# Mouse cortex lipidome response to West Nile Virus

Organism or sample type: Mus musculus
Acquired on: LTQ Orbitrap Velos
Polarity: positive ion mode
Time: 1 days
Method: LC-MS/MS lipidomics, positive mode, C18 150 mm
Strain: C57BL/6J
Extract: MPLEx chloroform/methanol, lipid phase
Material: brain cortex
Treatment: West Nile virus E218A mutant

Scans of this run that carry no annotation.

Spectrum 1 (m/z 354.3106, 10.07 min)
[103.005|100, 174.996|97, 336.175|13, 337.157|44]

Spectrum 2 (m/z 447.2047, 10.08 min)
[353.153|70, 391.123|100, 429.223|4]

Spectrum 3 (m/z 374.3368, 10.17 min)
[128.953|40, 179.176|7, 181.092|8, 197.095|7, 214.267|7, 216.264|6, 255.232|22, 302.104|8, 336.250|15, 366.133|7, 374.342|100]

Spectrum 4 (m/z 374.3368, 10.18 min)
[116.943|8, 119.105|11, 173.173|11, 175.196|8, 211.267|14, 216.039|13, 218.929|13, 227.198|15, 230.034|8, 232.033|11, 235.017|16, 252.287|9, 254.228|26, 255.202|62, 260.111|19, 270.091|10, 275.209|10, 276.259|33, 277.289|10, 282.246|29, 289.159|29, 293.066|55, 301.209|11, 303.347|10, 311.193|64, 318.128|9, 320.325|12, 329.132|64, 333.296|8, 336.212|25, 338.253|30, 341.874|12, 344.381|15, 356.268|100, 357.168|46, 358.169|14]

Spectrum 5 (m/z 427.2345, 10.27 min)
[128.966|13, 269.124|100, 287.174|27, 315.191|4, 409.143|19, 410.247|6]

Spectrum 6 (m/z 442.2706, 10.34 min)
[118.070|6, 128.906|10, 185.131|10, 203.061|6, 234.262|9, 265.160|9, 269.269|8, 271.087|16, 272.083|9, 277.187|9, 301.361|9, 319.271|8, 322.257|13, 323.202|40, 325.045|21, 326.922|5, 341.321|13, 354.226|12, 357.229|67, 360.146|6, 364.098|7, 379.281|29, 380.343|12, 382.137|11, 383.205|7, 384.333|11, 385.120|8, 387.261|7, 397.208|45, 398.149|7, 407.110|7, 410.190|20, 422.284|10, 424.373|100, 425.292|57, 433.283|22]

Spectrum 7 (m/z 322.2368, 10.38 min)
[105.140|8, 135.123|6, 156.150|57, 163.112|5, 181.073|7, 182.113|17, 194.071|9, 204.054|12, 224.242|8, 238.262|13, 250.128|9, 251.218|17, 252.228|13, 258.217|10, 266.156|13, 276.140|9, 277.296|52, 280.272|26, 286.211|13, 290.218|100, 304.309|94, 305.253|97]

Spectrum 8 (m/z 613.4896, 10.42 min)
[221.108|6, 281.999|5, 283.134|7, 318.062|12, 319.285|6, 355.054|20, 356.027|41, 357.098|39, 358.017|52, 367.386|5, 369.230|5, 374.178|4, 487.770|4, 495.393|13, 510.138|8, 515.327|6, 527.260|9, 528.262|6, 539.222|5, 550.370|12, 553.205|9, 555.138|5, 557.163|19, 577.458|34, 580.052|8, 581.171|11, 584.391|4, 590.793|9, 595.396|100, 596.307|22, 605.050|9]

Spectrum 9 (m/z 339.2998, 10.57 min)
[106.999|4, 139.050|6, 223.219|4, 238.786|8, 240.187|4, 247.183|11, 267.065|7, 293.140|11, 294.234|15, 295.951|6, 307.339|3, 310.122|4, 321.252|27, 322.206|10, 339.303|100]

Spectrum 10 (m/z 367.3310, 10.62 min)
[93.992|8, 117.091|12, 128.954|21, 140.872|10, 152.001|9, 189.906|12, 238.283|11, 294.787|13, 349.209|14, 367.332|100]

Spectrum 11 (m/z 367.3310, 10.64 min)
[294.155|100, 295.127|4, 308.991|10, 349.247|23]

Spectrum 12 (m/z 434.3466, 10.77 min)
[98.984|100, 208.953|9, 210.950|25, 212.947|6, 244.998|5]

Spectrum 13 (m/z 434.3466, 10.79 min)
[210.916|5, 211.847|5, 240.093|7, 248.119|4, 320.921|25, 321.854|31, 322.877|52, 323.961|25, 324.965|7, 336.184|5, 346.117|6, 371.190|100, 374.228|8, 377.091|5, 378.083|18, 389.200|83, 392.295|5, 416.330|26, 417.347|17, 425.711|4]

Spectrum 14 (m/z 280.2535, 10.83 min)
[245.156|35, 262.170|11, 263.159|100]

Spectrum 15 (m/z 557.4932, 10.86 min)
[505.429|5, 522.455|6, 523.442|24, 539.464|4, 540.467|22, 557.494|100]

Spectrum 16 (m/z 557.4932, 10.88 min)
[278.256|4, 279.181|7, 280.328|5, 385.334|8, 505.433|4, 522.451|21, 523.472|26, 539.373|37, 540.435|100, 541.316|12, 548.878|8]

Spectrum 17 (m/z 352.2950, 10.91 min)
[113.053|8, 131.075|19, 136.079|5, 159.112|4, 173.118|6, 199.927|6, 203.219|8, 210.137|14, 212.038|10, 221.983|14, 231.095|6, 234.234|13, 236.176|4, 237.204|8, 242.134|7, 251.129|10, 254.225|6, 255.184|6, 262.265|13, 265.088|16, 275.132|11, 279.117|6, 283.100|14, 288.025|8, 289.272|7, 292.343|18, 295.026|8, 296.297|50, 304.282|12, 310.159|13, 311.137|19, 316.296|33, 317.349|13, 333.363|9, 334.299|75, 335.302|100]

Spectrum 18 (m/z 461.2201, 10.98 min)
[353.171|100, 354.140|4, 405.129|98, 406.081|4, 443.289|9, 444.309|8, 461.222|98]

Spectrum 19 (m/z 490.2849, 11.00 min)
[156.018|4, 192.886|9, 194.936|54, 209.150|6, 290.243|9, 322.273|4, 323.149|5, 329.177|27, 332.347|7, 349.300|18, 357.277|7, 358.431|5, 360.167|6, 375.279|5, 395.463|7, 402.162|10, 405.113|6, 406.095|8, 427.302|16, 430.030|26, 432.302|13, 435.824|9, 438.211|5, 443.185|9, 444.533|15, 445.370|36, 446.216|18, 454.358|11, 455.389|23, 470.528|5, 472.444|100, 473.336|59, 481.404|26, 483.997|19]

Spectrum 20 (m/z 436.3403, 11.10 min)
[98.984|100, 151.084|5, 158.904|6, 176.913|5, 210.950|9, 212.948|10, 271.166|5, 308.220|6, 357.701|4, 418.143|4]

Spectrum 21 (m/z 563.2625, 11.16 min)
[139.002|6, 251.235|8, 255.162|6, 265.195|5, 285.012|17, 318.255|6, 321.266|5, 327.364|7, 388.321|5, 391.274|5, 415.121|6, 441.356|8, 442.650|6, 457.347|5, 461.178|7, 462.139|5, 478.192|7, 487.512|8, 499.303|6, 500.338|8, 503.078|8, 503.713|7, 505.310|16, 507.180|100, 517.358|18, 518.413|26, 519.253|32, 520.190|18, 527.405|5, 531.398|14, 544.561|40, 545.306|60, 545.957|16, 546.758|6, 554.309|22, 555.033|6]

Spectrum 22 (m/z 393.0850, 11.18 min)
[223.037|4, 336.974|100, 375.285|10]

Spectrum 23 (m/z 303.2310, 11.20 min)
[137.054|7, 157.156|5, 167.154|6, 175.220|6, 201.113|14, 203.239|5, 219.156|9, 233.142|10, 239.130|5, 243.255|15, 247.047|10, 257.218|20, 267.208|24, 271.166|5, 285.164|100, 286.322|5]

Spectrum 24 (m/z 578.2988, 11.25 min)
[195.012|14, 217.881|9, 239.207|11, 265.197|30, 313.277|8, 318.187|15, 339.904|8, 361.438|22, 376.790|12, 419.835|10, 448.262|14, 471.901|8, 479.400|9, 487.133|17, 497.420|11, 515.331|19, 516.794|9, 517.661|14, 518.266|12, 520.491|11, 522.160|73, 533.257|31, 534.017|21, 555.249|9, 559.632|42, 560.366|100, 561.340|67, 569.303|56, 570.345|11]

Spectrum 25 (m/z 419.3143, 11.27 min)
[127.058|63, 148.979|14, 193.095|5, 235.032|6, 265.248|6, 275.033|100, 289.182|5, 293.093|41, 327.049|4, 334.332|10, 354.975|4, 356.160|14, 359.302|19, 363.095|8, 373.248|4, 374.221|8, 387.000|5, 401.107|87, 402.227|21, 403.070|6, 411.158|12]

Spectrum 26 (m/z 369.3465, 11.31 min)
[100.112|5, 109.101|8, 116.940|4, 128.953|10, 149.045|4, 227.046|21, 313.122|6, 318.077|4, 327.077|100, 328.081|11, 369.350|43]

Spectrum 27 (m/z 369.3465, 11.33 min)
[147.115|8, 171.160|5, 203.127|10, 205.067|10, 211.922|7, 221.247|6, 225.996|8, 227.017|39, 239.207|5, 241.223|10, 250.243|5, 268.212|5, 270.250|18, 271.225|11, 277.154|8, 278.273|10, 280.191|19, 281.022|18, 283.141|5, 287.035|13, 296.233|18, 297.199|6, 299.041|8, 309.206|30, 311.257|14, 313.137|89, 323.319|31, 324.216|57, 325.353|10, 327.078|100, 328.114|6, 333.303|8, 337.285|10, 339.338|7, 351.294|90, 352.248|18]

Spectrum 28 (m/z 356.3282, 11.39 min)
[128.954|21, 184.165|16, 199.072|20, 212.196|12, 285.009|25, 286.009|100, 287.003|32, 334.197|15, 340.026|15]

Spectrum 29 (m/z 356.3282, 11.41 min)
[175.043|6, 195.162|5, 200.090|5, 220.925|8, 231.168|7, 237.998|4, 242.173|5, 245.103|9, 248.121|8, 253.095|7, 255.197|23, 256.088|13, 268.115|33, 268.899|8, 275.272|4, 282.245|10, 292.729|8, 293.338|7, 296.166|17, 297.244|21, 299.017|26, 300.086|12, 311.268|100, 314.196|5, 314.970|10, 338.146|67, 339.211|36, 354.283|8]

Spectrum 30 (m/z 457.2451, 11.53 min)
[156.116|14, 157.132|33, 226.266|5, 227.090|6, 245.208|5, 261.292|5, 267.193|8, 269.188|12, 293.051|7, 309.268|10, 324.777|12, 326.199|5, 343.111|9, 350.201|5, 352.400|10, 358.808|5, 369.054|6, 372.276|18, 380.652|12, 383.212|7, 394.322|13, 397.271|21, 398.281|9, 399.276|18, 400.286|7, 401.269|6, 412.154|25, 413.145|26, 421.224|9, 422.315|11, 439.232|100, 440.273|13, 448.334|7]

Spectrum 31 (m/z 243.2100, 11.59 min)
[109.054|4, 119.155|7, 121.104|4, 131.116|8, 135.086|5, 145.128|7, 147.140|12, 159.146|23, 161.105|29, 163.106|5, 173.080|100, 175.217|5, 183.064|8, 185.047|4, 187.161|57, 201.087|15, 211.120|4, 215.170|23, 225.114|5]

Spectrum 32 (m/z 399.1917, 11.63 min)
[199.022|12, 299.129|82, 343.120|100]

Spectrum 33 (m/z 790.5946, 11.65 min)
[233.046|9, 291.053|7, 349.100|9, 407.250|6, 465.306|5, 605.552|10, 773.504|100]

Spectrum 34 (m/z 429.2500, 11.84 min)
[98.984|100, 149.045|9, 208.953|50, 318.921|8, 341.017|18, 359.028|32]

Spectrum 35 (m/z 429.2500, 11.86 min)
[208.776|10, 318.925|100, 341.069|18, 411.285|9]

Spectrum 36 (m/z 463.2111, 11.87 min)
[107.987|6, 128.953|100, 142.947|9, 144.882|8, 164.921|19, 187.871|6, 227.253|6, 233.085|6, 300.677|6, 350.307|6, 399.034|8, 413.097|8]

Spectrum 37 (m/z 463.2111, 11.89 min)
[165.009|13, 233.216|6, 343.214|10, 344.245|5, 365.169|8, 400.423|13, 405.166|5, 407.185|10, 417.341|9, 418.294|13, 427.016|13, 428.170|5, 431.341|9, 444.445|10, 445.961|100]

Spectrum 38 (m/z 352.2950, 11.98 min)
[113.013|6, 152.100|4, 153.008|5, 159.107|12, 168.114|4, 170.153|4, 184.092|13, 205.999|9, 210.092|5, 253.154|10, 265.026|6, 269.076|7, 270.125|13, 270.758|8, 278.198|9, 278.857|10, 282.100|9, 289.198|27, 292.192|16, 294.163|82, 295.234|5, 307.184|13, 308.293|5, 323.353|7, 334.262|100, 335.285|62]

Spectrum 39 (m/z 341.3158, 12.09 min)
[223.221|6, 243.255|5, 251.220|11, 267.323|8, 269.288|62, 285.258|15, 293.353|12, 296.230|79, 306.295|9, 313.232|6, 323.246|100, 324.225|32, 325.184|11]

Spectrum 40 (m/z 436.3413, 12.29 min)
[311.262|10, 322.051|6, 322.980|8, 323.840|12, 324.873|16, 325.883|9, 350.999|7, 391.223|100, 401.408|6, 418.341|25, 419.294|14, 427.447|4, 436.340|17]
